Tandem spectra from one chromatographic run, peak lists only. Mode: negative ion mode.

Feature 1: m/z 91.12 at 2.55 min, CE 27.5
strong (>30%): 90.87
medium (5-30%): 58.98 70.95 88.99

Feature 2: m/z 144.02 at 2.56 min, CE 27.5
strong (>30%): 143.98
weak (<5%): 98.96 125.05

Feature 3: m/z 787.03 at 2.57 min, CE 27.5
strong (>30%): 571.24 607.96 641.34 673.95 675.94 736.73 741.80 742.83 748.66 764.68 765.57 767.84 768.85 777.17
medium (5-30%): 511.30 642.46 751.22 756.21

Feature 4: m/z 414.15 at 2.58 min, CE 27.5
strong (>30%): 341.11 397.18
medium (5-30%): 190.01 353.14 370.19 396.23 398.13
weak (<5%): 294.17 342.18

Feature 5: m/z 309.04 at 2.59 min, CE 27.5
strong (>30%): 265.04

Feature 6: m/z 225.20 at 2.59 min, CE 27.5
strong (>30%): 82.96 207.11
medium (5-30%): 81.02 124.99 142.95 209.13

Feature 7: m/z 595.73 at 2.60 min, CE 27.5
strong (>30%): 525.55 552.16 560.17 577.05 578.44 579.04 586.16
medium (5-30%): 257.12 309.19 413.34 416.14 478.38 516.40 550.26 551.28 559.38 572.78 582.69

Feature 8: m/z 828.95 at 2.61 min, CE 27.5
strong (>30%): 414.19
medium (5-30%): 353.10
weak (<5%): 397.11

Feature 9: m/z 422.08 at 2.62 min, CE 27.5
strong (>30%): 378.06 404.98
medium (5-30%): 334.22

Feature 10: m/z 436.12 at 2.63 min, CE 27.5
strong (>30%): 419.04
medium (5-30%): 341.03 360.08 377.16 420.09

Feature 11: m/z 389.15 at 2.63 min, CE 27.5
strong (>30%): 263.06 307.12
medium (5-30%): 245.12 248.06 289.04 308.08
weak (<5%): 264.09 309.11

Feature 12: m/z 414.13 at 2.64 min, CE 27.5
strong (>30%): 341.05 397.12
medium (5-30%): 190.08 353.19 396.31 398.07
weak (<5%): 334.18

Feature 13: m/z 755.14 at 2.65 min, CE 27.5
strong (>30%): 733.02
medium (5-30%): 711.03 711.95 718.10 724.17 733.87 739.82 740.46

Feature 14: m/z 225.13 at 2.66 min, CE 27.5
strong (>30%): 82.95 207.06
medium (5-30%): 80.92 125.07 143.02 208.09 208.98
weak (<5%): 192.09

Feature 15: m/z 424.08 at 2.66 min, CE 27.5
strong (>30%): 405.97 407.08
medium (5-30%): 379.06

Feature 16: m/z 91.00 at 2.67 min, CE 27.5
strong (>30%): 90.95
medium (5-30%): 59.01 70.90
weak (<5%): 88.88

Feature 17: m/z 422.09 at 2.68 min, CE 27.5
strong (>30%): 378.07 405.01
medium (5-30%): 334.05

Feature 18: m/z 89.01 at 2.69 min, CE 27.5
strong (>30%): 88.89

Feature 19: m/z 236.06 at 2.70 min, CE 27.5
strong (>30%): 87.93 146.96 163.96 192.07
medium (5-30%): 148.01 218.10
weak (<5%): 173.96 220.12

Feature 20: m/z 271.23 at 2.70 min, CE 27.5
strong (>30%): 130.97 195.98
medium (5-30%): 112.93 197.05 209.18 227.19 253.06
weak (<5%): 132.09 228.17

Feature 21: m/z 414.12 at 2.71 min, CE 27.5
strong (>30%): 338.19 341.11 355.03 397.12
medium (5-30%): 176.16 190.14 334.14 339.10 342.24 353.18 354.16 370.21 396.10 398.12
weak (<5%): 337.51 356.16 394.98

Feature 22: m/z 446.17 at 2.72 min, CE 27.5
strong (>30%): 366.13
medium (5-30%): 334.18 364.16 367.20

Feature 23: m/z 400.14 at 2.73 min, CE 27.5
strong (>30%): 191.97 383.09
medium (5-30%): 190.08 207.11

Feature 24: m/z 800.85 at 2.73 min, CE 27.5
strong (>30%): 400.04
medium (5-30%): 383.22

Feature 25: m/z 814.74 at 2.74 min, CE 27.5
strong (>30%): 338.03 400.10 414.09
medium (5-30%): 355.13 383.08
weak (<5%): 796.07

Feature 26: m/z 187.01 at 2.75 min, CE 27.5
strong (>30%): 106.99 186.94
medium (5-30%): 79.83 80.92

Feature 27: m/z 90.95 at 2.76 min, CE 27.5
strong (>30%): 90.94
medium (5-30%): 58.99 70.96
weak (<5%): 88.98

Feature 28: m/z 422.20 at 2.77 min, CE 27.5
strong (>30%): 405.14
medium (5-30%): 406.19

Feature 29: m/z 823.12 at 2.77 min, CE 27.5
strong (>30%): 400.12 422.21 789.23 806.20
medium (5-30%): 405.19
weak (<5%): 383.05

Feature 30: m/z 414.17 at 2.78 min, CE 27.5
strong (>30%): 338.15 355.04
medium (5-30%): 341.09 356.16 396.08 397.11
weak (<5%): 282.05 339.16

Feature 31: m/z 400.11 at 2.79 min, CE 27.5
strong (>30%): 192.12 207.12 383.06
medium (5-30%): 190.09

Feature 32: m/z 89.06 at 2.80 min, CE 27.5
strong (>30%): 88.97

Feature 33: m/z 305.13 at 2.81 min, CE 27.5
strong (>30%): 261.06
medium (5-30%): 180.02 218.14 262.01 288.10
weak (<5%): 164.99

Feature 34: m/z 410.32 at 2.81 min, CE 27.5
strong (>30%): 263.14 281.10 392.15
medium (5-30%): 127.93 219.15 264.05 282.32 366.17 393.26
weak (<5%): 348.33

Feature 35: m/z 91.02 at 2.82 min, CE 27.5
strong (>30%): 90.90
medium (5-30%): 71.03
weak (<5%): 58.97 89.01

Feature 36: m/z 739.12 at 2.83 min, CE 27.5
strong (>30%): 708.20 721.05 729.99
medium (5-30%): 646.08 699.09 708.97 710.29 716.89 717.62 721.94
weak (<5%): 699.90 711.38

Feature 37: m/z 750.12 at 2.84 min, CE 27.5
strong (>30%): 718.78 719.39 728.00 740.87
medium (5-30%): 635.14 656.81 657.65 666.34 688.36 710.20 720.04 728.82 731.48 732.39 741.59
weak (<5%): 686.04

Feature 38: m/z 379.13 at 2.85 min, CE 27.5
strong (>30%): 217.10
weak (<5%): 334.05 361.10

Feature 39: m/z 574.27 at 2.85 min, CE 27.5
strong (>30%): 352.15

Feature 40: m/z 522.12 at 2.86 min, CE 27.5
strong (>30%): 342.01
medium (5-30%): 220.14
weak (<5%): 504.09

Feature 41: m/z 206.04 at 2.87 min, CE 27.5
strong (>30%): 161.95

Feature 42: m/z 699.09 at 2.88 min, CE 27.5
strong (>30%): 340.87 383.22
medium (5-30%): 221.16 262.94 281.00 442.65 654.61 680.35 681.65 682.38
weak (<5%): 240.71 255.20 633.35 686.52

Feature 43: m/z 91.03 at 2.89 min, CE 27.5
strong (>30%): 90.89
medium (5-30%): 58.98 70.87
weak (<5%): 88.85

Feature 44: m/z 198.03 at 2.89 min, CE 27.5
strong (>30%): 181.11

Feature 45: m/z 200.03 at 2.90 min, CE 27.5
strong (>30%): 183.07
medium (5-30%): 182.21

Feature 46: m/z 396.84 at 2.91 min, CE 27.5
strong (>30%): 198.05

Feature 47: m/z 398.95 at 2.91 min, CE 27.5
strong (>30%): 197.99 199.02 200.01

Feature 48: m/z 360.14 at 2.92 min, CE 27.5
strong (>30%): 270.10 312.01
medium (5-30%): 197.97
weak (<5%): 300.03 341.99

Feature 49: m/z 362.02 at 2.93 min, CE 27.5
strong (>30%): 271.00 271.97 313.07 314.03
medium (5-30%): 197.96 199.00 199.97 269.96
weak (<5%): 302.06 344.08

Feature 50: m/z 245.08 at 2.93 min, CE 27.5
strong (>30%): 201.18

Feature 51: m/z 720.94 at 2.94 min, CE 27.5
strong (>30%): 360.00
medium (5-30%): 270.11 312.06

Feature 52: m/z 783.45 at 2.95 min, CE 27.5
strong (>30%): 482.31 753.56 765.40
medium (5-30%): 483.37 735.46 754.49 766.49

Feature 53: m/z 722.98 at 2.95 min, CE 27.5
strong (>30%): 360.03 361.09
medium (5-30%): 269.93 270.96 312.09 362.06

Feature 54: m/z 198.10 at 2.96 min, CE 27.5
strong (>30%): 180.90
medium (5-30%): 182.00

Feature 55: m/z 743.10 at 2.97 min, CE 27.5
strong (>30%): 581.04 653.04
medium (5-30%): 270.03 360.02 491.11 563.11 582.24 654.10

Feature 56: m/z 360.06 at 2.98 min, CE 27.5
strong (>30%): 270.01 311.98
medium (5-30%): 197.97 300.04 324.14 342.09

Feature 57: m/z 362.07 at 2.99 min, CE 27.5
strong (>30%): 270.99 272.00 314.07
medium (5-30%): 198.11 199.14 200.01 269.97 302.15 313.21 326.04 343.12 344.02
weak (<5%): 325.11

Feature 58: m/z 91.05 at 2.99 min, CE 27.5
strong (>30%): 90.95
medium (5-30%): 59.06 71.04
weak (<5%): 88.91

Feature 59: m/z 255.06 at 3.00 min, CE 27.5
strong (>30%): 240.03
medium (5-30%): 212.04 241.02 255.05
weak (<5%): 213.15

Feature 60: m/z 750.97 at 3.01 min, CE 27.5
strong (>30%): 255.09 375.11

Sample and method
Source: Rattus norvegicus
MS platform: Thermo Q Exactive Orbitrap
Preparation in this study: Brain hemisphere flash frozen in liquid nitrogen; reversed phase ACE Excel 2 C18-PFP column (100 x 2.1 mm, 2 um); Thermo Q Exactive Orbitrap, positive and negative modes.
Study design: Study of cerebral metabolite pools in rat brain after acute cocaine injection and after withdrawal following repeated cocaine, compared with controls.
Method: negative mode, reversed phase C18-PFP
Material: brain tissue
This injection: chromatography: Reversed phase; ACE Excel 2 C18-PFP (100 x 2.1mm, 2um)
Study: Cocaine administration and withdrawal
